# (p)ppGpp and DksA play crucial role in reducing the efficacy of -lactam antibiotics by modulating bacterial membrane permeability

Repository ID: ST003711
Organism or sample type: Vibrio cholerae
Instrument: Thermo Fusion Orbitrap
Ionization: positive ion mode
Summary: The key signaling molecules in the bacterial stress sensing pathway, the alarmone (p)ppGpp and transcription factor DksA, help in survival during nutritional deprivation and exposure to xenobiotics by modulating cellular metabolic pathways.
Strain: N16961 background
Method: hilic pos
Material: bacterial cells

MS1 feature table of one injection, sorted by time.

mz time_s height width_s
226.1802 1169 1.5e4 28
387.1368 1169 1.3e4 9
222.1125 1169 8.8e3 96
194.1176 1170 5.1e4 770
332.1623 1172 4.5e4 12
176.0932 1172 1.7e4 39
332.2797 1172 9.3e3 9
263.2493 1172 9.0e3 90
110.0714 1172 6.5e3 46
484.2542 1174 6.8e4 9
688.5206 1174 3.6e4 7
746.5624 1174 3.5e4 7
329.0052 1174 2.4e4 16
732.5468 1174 2.4e4 9
484.3846 1174 2.2e4 7
440.3583 1174 2.1e4 7
572.4369 1174 2.0e4 9
818.3591 1174 2.0e4 9
228.1959 1174 2.0e4 9
790.5886 1174 1.9e4 9
528.4109 1174 1.9e4 9
194.1539 1174 1.8e4 16
616.4632 1174 1.7e4 7
660.4893 1174 1.5e4 7
212.1645 1174 1.2e4 14
708.4892 1174 1.2e4 9
314.2691 1174 9.2e3 14
310.2013 1174 9.0e3 20
331.0023 1174 8.9e3 12
577.3716 1174 8.7e3 7
173.0822 1174 7.8e3 16
394.2896 1174 7.3e3 46
512.4158 1176 8.7e4 9
540.4471 1176 8.3e4 9
658.5101 1176 8.3e4 9
468.3896 1176 8.1e4 9
556.4420 1176 7.7e4 9
343.2956 1176 7.6e4 7
600.4682 1176 6.4e4 7
584.4733 1176 6.3e4 9
424.3633 1176 5.8e4 9
644.4944 1176 5.3e4 9
702.5363 1176 5.1e4 9
432.2382 1176 4.9e4 12
169.1336 1176 4.6e4 27
628.4996 1176 4.6e4 9
590.4264 1176 3.8e4 9
473.2647 1176 3.7e4 9
546.4001 1176 3.5e4 9
672.5259 1176 3.5e4 9
502.3739 1176 3.3e4 9
634.4525 1176 2.7e4 9
346.2773 1176 2.7e4 9
327.0082 1176 2.5e4 18
716.5518 1176 2.5e4 9
238.1801 1176 2.3e4 12
278.1751 1176 2.1e4 11
678.4787 1176 2.0e4 9
209.1648 1176 1.9e4 12
591.3868 1176 1.8e4 5
288.2533 1176 1.7e4 11
503.3346 1176 1.7e4 7
267.1720 1176 1.4e4 9
532.3845 1176 1.4e4 7
760.5780 1176 1.4e4 7
396.3320 1176 1.3e4 9
330.2640 1176 1.2e4 12
766.5311 1176 1.2e4 7
576.4107 1176 1.2e4 7
635.4131 1176 1.2e4 9
505.1835 1176 9.3e3 7
134.0635 1176 9.3e3 231
502.2436 1176 8.9e3 9
111.0666 1176 8.0e3 62
134.0713 1176 7.4e3 34
496.4208 1177 8.3e4 9
452.3947 1177 7.3e4 9
293.1747 1177 6.4e4 7
394.3529 1177 6.2e4 7
205.0860 1177 5.3e4 11
353.0787 1177 4.3e4 11
408.3685 1177 4.3e4 9
371.3265 1177 3.9e4 7
163.0754 1177 3.5e4 9
380.3371 1177 3.3e4 9
208.1696 1177 3.0e4 11
415.2116 1177 2.9e4 11
307.1905 1177 2.8e4 12
360.1806 1177 2.3e4 9
381.1100 1177 2.2e4 7
210.1853 1177 2.1e4 11
458.3477 1177 2.1e4 9
223.0965 1177 1.6e4 12
306.3003 1177 1.6e4 30
272.2585 1177 1.6e4 12
300.2898 1177 1.6e4 9
237.1962 1177 1.5e4 12
547.3607 1177 1.4e4 7
459.3083 1177 1.3e4 7
458.3841 1177 1.1e4 7
303.2895 1177 1.0e4 9
517.3503 1177 9.9e3 7
368.2199 1177 8.7e3 9
351.3300 1177 7.9e3 16
338.3418 1179 6.9e4 16
384.3474 1179 5.0e4 16
315.1228 1179 4.3e4 9
332.1494 1179 4.1e4 11
149.0598 1179 4.0e4 11
343.1542 1179 3.6e4 9
352.3211 1179 2.5e4 11
150.1125 1179 2.3e4 790
318.2065 1179 2.2e4 9
402.9556 1179 2.0e4 9
364.3422 1179 2.0e4 9
507.2281 1179 2.0e4 9
191.1040 1179 1.9e4 43
404.9557 1179 1.5e4 11
335.0143 1179 1.4e4 7
88.0217 1179 1.4e4 12
148.0250 1179 1.4e4 9
399.3582 1179 1.3e4 7
356.3161 1179 1.2e4 9
699.0068 1179 1.2e4 7
223.9691 1179 1.2e4 7
313.1435 1179 1.1e4 11
336.3262 1179 1.1e4 9
298.0575 1179 9.0e3 7
320.3160 1179 8.8e3 30
410.3743 1179 8.5e3 14
354.3367 1179 7.2e3 9
124.0870 1179 7.1e3 46
356.3524 1181 7.5e4 12
251.9811 1181 6.3e4 14
367.2381 1181 5.5e4 11
394.3084 1181 4.4e4 16
125.1074 1181 4.2e4 18
388.3423 1181 3.8e4 16
409.2716 1181 3.8e4 14
253.9795 1181 3.0e4 12
414.4056 1181 2.9e4 18
422.3032 1181 2.8e4 20
442.4005 1181 1.7e4 12
362.9743 1181 1.6e4 16
425.3052 1181 1.3e4 11
628.5151 1181 6.9e3 9
310.3106 1181 6.5e3 7
429.2404 1183 3.8e4 14
235.1230 1183 1.0e4 9
449.3375 1183 1.0e4 12
457.2717 1183 9.5e3 23
531.4079 1185 3.2e4 18
399.3471 1185 9.6e3 11
122.0965 1185 8.2e3 46
416.3736 1185 6.2e3 9
444.4050 1186 1.5e4 23
447.3470 1186 1.2e4 23
170.1540 1186 1.2e4 21
137.1074 1186 7.3e3 158
465.3342 1186 6.5e3 16
353.2225 1188 4.4e4 14
569.3639 1188 1.0e4 18
243.1830 1188 6.5e3 11
389.0951 1188 6.0e3 36
462.3612 1190 1.5e4 23
195.1228 1190 1.0e4 18
532.4114 1190 1.0e4 18
97.0762 1190 9.4e3 55
108.0809 1190 9.3e3 224
364.7331 1190 8.5e3 96
181.1700 1192 8.5e4 18
427.3784 1192 1.7e4 20
169.0761 1192 1.1e4 18
334.7903 1192 7.9e3 51
237.2325 1193 2.1e4 11
372.7462 1193 7.2e3 57
536.6036 1193 6.8e3 69
323.2987 1193 6.6e3 59
663.4538 1195 7.7e4 21
209.2012 1195 1.8e4 14
223.2169 1195 1.7e4 12
484.6530 1195 7.1e3 51
538.1627 1195 6.3e3 16
195.1856 1197 8.1e4 12
612.1818 1197 6.2e3 27
721.5068 1199 6.8e4 20
515.4131 1199 4.2e4 21
701.4098 1199 3.0e4 21
288.2898 1199 2.5e4 25
573.4660 1199 2.1e4 16
537.3949 1199 1.0e4 18
600.5200 1199 8.8e3 36
308.7720 1199 8.4e3 83
483.2906 1199 8.1e3 25
560.4711 1199 8.1e3 18
388.7202 1199 8.0e3 67
366.7306 1199 7.5e3 67
269.8137 1199 7.2e3 98
328.7356 1199 7.2e3 87
139.1231 1201 4.1e4 28
167.1543 1201 2.4e4 21
153.1387 1201 2.3e4 27
611.1850 1201 9.4e3 60
284.7794 1201 7.4e3 82
274.8266 1201 7.1e3 39
546.6533 1201 6.0e3 60
274.2741 1202 2.3e4 14
96.9279 1202 1.5e4 121
386.6939 1202 1.1e4 87
424.6968 1202 1.0e4 66
426.6943 1202 9.7e3 78
534.4458 1204 1.6e4 20
555.3651 1204 1.5e4 21
152.8883 1204 9.1e3 89
374.7438 1204 6.6e3 11
133.1336 1204 5.9e3 43
111.0918 1206 1.5e4 44
628.5513 1206 1.1e4 32
408.7230 1206 8.3e3 60
130.0863 1206 6.9e3 14
312.7615 1206 5.8e3 37
684.2031 1208 2.6e4 32
202.1802 1209 3.5e4 59
244.7920 1209 2.6e4 107
302.7507 1209 2.0e4 114
400.6705 1209 1.7e4 98
228.8179 1209 1.6e4 91
163.1230 1209 1.5e4 23
758.2218 1211 2.9e4 34
458.6288 1211 1.2e4 85
352.7618 1211 7.1e3 55
221.1107 1213 2.4e4 16
656.5826 1213 1.1e4 48
292.7926 1213 6.6e3 67
138.9195 1213 6.5e3 46
294.7899 1213 6.0e3 48
392.6579 1215 1.4e4 96
304.2999 1215 1.0e4 48
677.5118 1215 6.1e3 20
304.7481 1216 1.0e4 110
460.6265 1216 8.1e3 91
358.7120 1216 6.6e3 20
327.7724 1216 6.0e3 37
318.7248 1218 2.9e4 101
226.8208 1218 2.1e4 144
326.7379 1218 1.8e4 760
398.6731 1218 1.5e4 101
380.7070 1218 6.9e3 59
320.7222 1220 1.3e4 98
402.6680 1220 9.9e3 91
219.1743 1220 6.8e3 21
684.6137 1220 6.1e3 28
242.7948 1222 3.9e4 130
144.1384 1222 1.8e4 50
390.6600 1222 9.3e3 138
450.6163 1222 9.0e3 82
833.2411 1222 8.7e3 51
562.6273 1222 7.6e3 71
84.0809 1222 7.5e3 99
244.2636 1222 7.3e3 20
306.7399 1222 6.7e3 85
258.2792 1224 2.2e4 14
300.7534 1224 1.9e4 98
168.8622 1224 1.8e4 115
374.6860 1224 1.2e4 108
474.6030 1224 8.8e3 107
394.6549 1224 6.4e3 50
532.5617 1225 7.9e3 87
436.6473 1225 7.6e3 53
263.2492 1225 6.7e3 34
832.2404 1227 1.0e4 32
246.7897 1227 8.6e3 87
316.7274 1229 2.3e4 101
384.6963 1229 1.8e4 89
286.7766 1229 7.8e3 71
410.7204 1229 7.6e3 71
343.7463 1229 7.0e3 82
268.2384 1231 1.4e4 16
360.7092 1231 7.1e3 89
345.7440 1231 6.3e3 48
207.1591 1231 6.1e3 34
456.6318 1232 8.9e3 25
334.1122 1234 2.3e4 11
215.2230 1234 1.8e4 170
376.6837 1234 1.4e4 94
378.6811 1234 9.9e3 80
432.2382 1236 7.7e4 7
473.2648 1236 5.5e4 7
415.2117 1236 4.0e4 7
453.1674 1236 3.2e4 11
247.1805 1236 1.8e4 18
361.9815 1236 7.0e3 82
254.2227 1238 3.1e4 18
227.2118 1238 8.4e3 9
534.5590 1238 7.1e3 60
213.1961 1240 1.4e4 18
200.1839 1240 7.1e3 119
282.2792 1241 7.4e3 39
510.5800 1243 6.3e3 55
240.2070 1245 2.6e4 21
157.1699 1245 7.1e3 28
199.1917 1245 7.0e3 270
209.2012 1245 6.7e3 16
512.5772 1245 6.0e3 82
95.0605 1247 5.9e3 16
226.1914 1252 5.2e4 27
212.1182 1254 1.0e4 21
269.2111 1254 6.5e3 11
182.1903 1257 1.8e4 16
185.1649 1259 2.3e4 32
330.9488 1259 6.1e3 53
86.0602 1261 6.6e3 83
212.1757 1263 2.8e4 43
206.1540 1263 1.1e4 32
367.7049 1263 6.5e3 12
425.6632 1266 6.9e3 99
717.3987 1266 6.5e3 53
192.1747 1268 7.4e3 48
136.1050 1268 6.0e3 44
155.1543 1270 1.0e4 32
659.4399 1270 7.9e3 103
680.3977 1270 6.1e3 78
329.7646 1272 7.3e3 128
567.5365 1272 6.8e3 51
139.0503 1273 6.8e3 37
125.0710 1273 6.3e3 23
123.9408 1273 6.2e3 11
481.6243 1275 8.6e3 174
246.1602 1277 9.3e3 12
376.2595 1279 7.3e3 39
191.1179 1279 6.6e3 67
434.3127 1279 6.6e3 20
663.4349 1279 6.2e3 59
192.1383 1280 2.0e4 34
184.1809 1280 8.0e3 76
703.4218 1280 6.4e3 43
381.2174 1280 6.0e3 23
314.7989 1282 1.0e4 75
198.1601 1282 8.4e3 75
228.8130 1282 6.6e3 30
532.5324 1282 6.0e3 51
232.1445 1286 7.5e3 23
179.1263 1286 6.7e3 53
606.4653 1288 6.6e3 46
474.2681 1288 5.9e3 21
822.6696 1289 6.4e3 12
133.0860 1289 6.3e3 21
524.5437 1289 6.0e3 14
436.2543 1291 6.0e3 34
178.1227 1293 4.4e4 59
721.3932 1293 7.6e3 64
290.2690 1293 7.1e3 114
388.7315 1293 7.0e3 147
157.1336 1293 6.2e3 69
143.1180 1295 8.4e4 131
905.4258 1295 6.0e3 14
969.1749 1298 5.9e3 32
768.3066 1300 6.5e3 46
184.1445 1302 5.0e4 144
941.2923 1302 6.0e3 12
320.7221 1303 6.4e3 12
262.1802 1303 6.1e3 25
101.1074 1305 9.0e3 131
403.1107 1305 6.0e3 66
953.2010 1307 6.4e3 20
555.5569 1311 9.6e3 140
388.3422 1311 6.5e3 18
289.2374 1312 6.3e3 96
826.6636 1312 5.9e3 27
144.1213 1314 7.5e3 133
178.1339 1316 1.5e4 34
394.3469 1318 6.0e3 28
606.4653 1321 7.1e3 21
674.4061 1321 6.0e3 94
123.9408 1323 6.2e3 48
184.1808 1323 6.1e3 11
969.1745 1323 5.9e3 16
202.9693 1323 5.8e3 11
955.1982 1325 6.1e3 16
128.1435 1327 2.4e4 35
770.3038 1327 6.1e3 32
947.2843 1328 6.1e3 51
228.8130 1330 7.3e3 53
974.1302 1330 6.3e3 82
330.9488 1330 5.9e3 44
627.4922 1334 6.0e3 14
721.3934 1341 5.8e3 46
717.3988 1343 6.0e3 20
855.5783 1343 5.9e3 20
329.1726 1344 6.2e3 75
90.0551 1344 6.0e3 32
663.4349 1344 5.8e3 53
886.4938 1348 6.8e3 39
888.4156 1350 7.3e3 55
850.5511 1350 6.1e3 32
394.3469 1351 6.6e3 20
703.4215 1357 7.3e3 18
912.3787 1360 6.6e3 35
86.0602 1360 6.3e3 18
